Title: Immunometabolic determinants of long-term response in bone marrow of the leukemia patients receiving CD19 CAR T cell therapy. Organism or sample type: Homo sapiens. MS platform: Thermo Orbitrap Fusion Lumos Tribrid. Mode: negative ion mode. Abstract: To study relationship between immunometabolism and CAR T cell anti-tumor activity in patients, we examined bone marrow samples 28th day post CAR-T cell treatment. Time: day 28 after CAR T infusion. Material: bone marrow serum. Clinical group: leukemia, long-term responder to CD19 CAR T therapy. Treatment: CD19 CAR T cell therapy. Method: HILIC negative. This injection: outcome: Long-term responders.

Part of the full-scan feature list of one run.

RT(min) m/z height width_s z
7.54 452.1347 7.2e4 3 -
7.54 237.0617 7.1e4 17 -
7.55 184.0591 2.9e5 4 -
7.55 221.1547 1.6e5 19 1
7.55 121.0295 1.6e5 3 -
7.55 352.2131 1.0e5 6 -
7.55 179.0381 6.0e5 18 -
7.55 102.0560 3.6e5 5 1
7.55 117.0013 8.6e4 23 -
7.57 203.0475 1.1e6 3 1
7.57 309.0420 1.1e6 2 -
7.57 389.0354 9.0e5 3 1
7.57 265.0780 7.8e5 2 -
7.57 287.0600 6.7e5 2 -
7.57 391.0450 4.6e5 2 -
7.57 143.0261 3.7e5 3 -
7.57 102.0276 3.4e5 3 -
7.57 120.0382 3.3e5 3 -
7.57 473.0481 3.0e5 2 -
7.57 555.0517 1.3e5 2 -
7.57 242.0518 7.3e4 13 -
7.58 215.0327 4.6e5 24 1
7.58 105.0193 1.7e5 7 -
7.58 99.0087 9.9e4 24 -
7.58 199.0225 8.8e4 3 -
7.59 101.0244 4.1e5 15 -
7.59 221.0044 3.4e5 3 -
7.59 303.0075 2.3e5 2 -
7.59 187.0724 1.6e5 3 -
7.59 385.0106 1.4e5 2 -
7.59 467.0138 7.2e4 3 -
7.60 323.0445 2.6e5 6 1
7.60 222.0302 1.8e5 8 -
7.60 280.9974 1.6e5 8 -
7.60 219.0151 7.8e4 15 -
7.60 124.0074 7.4e4 8 -
7.61 551.0329 7.5e5 11 -
7.61 127.0013 4.0e5 14 -
7.61 633.0365 2.4e5 8 -
7.61 129.0193 1.6e5 18 -
7.61 303.0338 1.3e5 5 -
7.61 201.0200 1.2e5 6 -
7.61 715.0399 7.2e4 5 1
7.61 440.9983 7.0e4 6 -
7.62 154.9962 1.0e5 18 -
7.63 87.0087 5.1e5 25 -
7.63 371.0448 7.3e4 20 -
7.64 143.9913 2.6e5 21 -
7.64 94.9806 2.2e5 16 -
7.64 101.0020 7.6e4 20 -
7.65 199.9692 3.8e5 4 -
7.65 221.9512 2.1e5 4 -
7.65 303.9544 2.0e5 4 -
7.65 261.0286 1.3e5 4 -
7.65 139.1108 9.7e4 6 -
7.65 385.9576 9.4e4 4 -
7.66 145.0505 1.5e5 3 -
7.66 167.0327 8.1e4 2 -
7.67 185.0568 1.3e5 4 -
7.68 119.0172 1.1e6 2 -
7.70 115.0513 2.5e5 3 -
7.70 197.0544 1.8e5 5 -
7.70 287.0521 1.8e5 4 -
7.70 111.0200 9.4e4 4 -
7.70 443.0640 8.0e4 3 -
7.72 124.1221 1.3e6 2 -
7.74 73.0296 5.9e5 2 -
7.74 283.0798 2.1e5 30 1
7.74 158.9391 1.8e5 50 -
7.76 345.0157 7.4e4 18 -
7.77 75.0087 2.4e5 25 -
7.77 362.9820 1.0e5 19 -
7.77 201.1244 9.0e4 4 -
7.79 213.0171 1.2e5 25 -
7.80 248.9604 1.5e5 19 -
7.82 522.9526 7.9e4 13 -
7.82 146.9659 4.0e5 12 -
7.82 116.9724 2.3e5 16 -
7.82 197.9632 1.7e5 12 -
7.84 280.9786 7.4e4 19 -
7.88 256.9610 2.6e5 13 -
7.88 254.9611 2.3e5 17 -
7.88 116.9724 2.3e5 4 -
7.88 358.9462 2.0e5 11 1
7.88 127.0013 2.0e5 5 -
7.88 440.9494 1.6e5 12 1
7.88 292.8915 1.5e5 11 -
7.88 314.9281 1.2e5 12 -
7.89 196.0728 2.1e5 5 1
7.89 276.9429 1.2e5 10 -
7.90 174.0020 7.4e4 14 -
7.91 149.0455 1.9e5 8 -
7.91 451.1475 1.6e5 4 1
7.91 458.0636 7.5e4 5 -
7.92 131.0349 3.3e5 6 -
7.92 269.0878 7.0e4 9 -
7.93 187.1088 4.2e5 3 1
7.93 132.0666 1.7e5 4 -
7.93 294.0572 1.7e5 6 -
7.93 173.0091 1.6e5 3 -
7.93 215.0283 1.2e5 3 -
7.94 212.0540 1.3e6 4 1
7.94 146.0822 1.2e6 4 1
7.94 94.9806 6.6e5 7 -
7.94 241.0806 4.8e5 4 1
7.94 167.0132 4.1e5 5 -
7.94 283.0911 3.9e5 3 1
7.94 135.0299 3.7e5 7 1
7.94 128.0353 3.3e5 4 -
7.94 119.0349 2.8e5 96 -
7.94 179.0561 2.7e5 5 -
7.94 310.1145 2.3e5 3 1
7.94 302.1222 1.7e5 4 -
7.94 304.0163 1.6e5 5 -
7.94 129.0193 1.5e5 5 -
7.94 145.0618 1.5e5 6 -
7.94 376.0603 1.4e5 6 1
7.94 105.0193 1.4e5 6 -
7.94 166.9838 1.3e5 5 -
7.94 226.0390 1.2e5 3 -
7.94 316.0981 1.1e5 3 2
7.94 250.0753 9.7e4 3 -
7.94 147.0662 9.7e4 6 -
7.94 291.1563 9.4e4 3 -
7.94 77.0546 9.0e4 5 -
7.94 249.1457 8.7e4 2 -
7.94 117.0013 7.8e4 7 -
7.94 188.0096 7.3e4 7 -
7.94 495.1554 7.3e4 3 -
7.94 466.1288 7.0e4 4 -
7.95 317.0209 9.6e5 3 1
7.95 121.0444 9.5e5 5 1
7.95 179.0381 6.8e5 5 1
7.95 293.1759 5.7e5 9 1
7.95 155.0018 5.5e5 43 -
7.95 256.9997 4.9e5 3 1
7.95 208.0646 4.5e5 3 -
7.95 334.0498 3.8e5 5 1
7.95 199.0700 3.8e5 4 -
7.95 117.0193 3.3e5 5 -
7.95 96.9762 3.3e5 9 -
7.95 262.0055 2.9e5 4 -
7.95 252.0465 2.6e5 5 1
7.95 416.0531 2.4e5 5 1
7.95 245.9837 1.9e5 3 -
7.95 268.1037 1.8e5 4 -
7.95 236.1054 1.4e5 9 1
7.95 184.0283 1.3e5 3 -
7.95 76.9700 1.3e5 7 -
7.95 156.9975 1.2e5 7 -
7.95 197.9938 1.1e5 8 1
7.95 285.9999 1.1e5 7 -
7.95 120.0165 1.0e5 5 -
7.95 175.0248 1.0e5 9 -
7.95 266.0883 9.8e4 4 -
7.95 196.0615 9.5e4 5 -
7.95 226.0753 9.1e4 3 -
7.95 363.0765 8.2e4 4 -
7.95 159.0299 7.8e4 5 -
7.95 286.0420 7.3e4 4 -
7.95 346.0475 7.3e4 3 -
7.95 144.0301 7.1e4 10 -
7.96 196.9943 1.1e6 9 1
7.96 154.9474 7.1e5 12 -
7.96 221.0307 3.6e5 7 -
7.96 173.9575 2.7e5 13 1
7.96 232.9790 2.4e5 12 -
7.96 178.9838 1.1e5 9 -
7.96 498.0564 8.4e4 5 -
7.96 445.0798 6.8e4 4 -
7.97 167.0210 5.3e5 3 1
7.97 174.9542 2.6e5 13 -
7.98 487.1014 8.3e4 2 -
7.99 241.0919 4.5e5 4 1
7.99 283.1027 2.9e5 4 -
7.99 405.0983 1.1e5 4 -
7.99 323.0951 1.0e5 3 -
8.01 130.0621 8.1e5 4 1
8.01 294.0684 3.6e5 4 1
8.01 376.0716 3.0e5 4 1
8.01 72.9931 2.7e5 75 -
8.01 365.1169 2.6e5 3 -
8.01 436.1654 1.8e5 3 -
8.01 188.0208 1.8e5 4 -
8.01 447.1203 1.3e5 3 -
8.01 458.0751 1.2e5 4 -
8.01 339.1400 1.1e5 3 -
8.01 215.0396 1.1e5 4 -
8.01 112.0516 1.0e5 5 -
8.01 186.0884 4.0e5 4 1
8.01 455.1565 1.2e5 12 1
8.01 242.0759 8.2e4 3 -
8.02 268.0915 7.3e4 5 -
8.04 130.0625 1.0e5 4 -
8.06 469.0296 1.1e5 6 1
8.07 236.9528 1.4e5 7 -
8.07 418.9132 7.6e4 6 1
8.08 254.9610 3.0e5 6 -
8.08 146.9659 2.7e5 7 -
8.08 197.9632 8.2e4 7 -
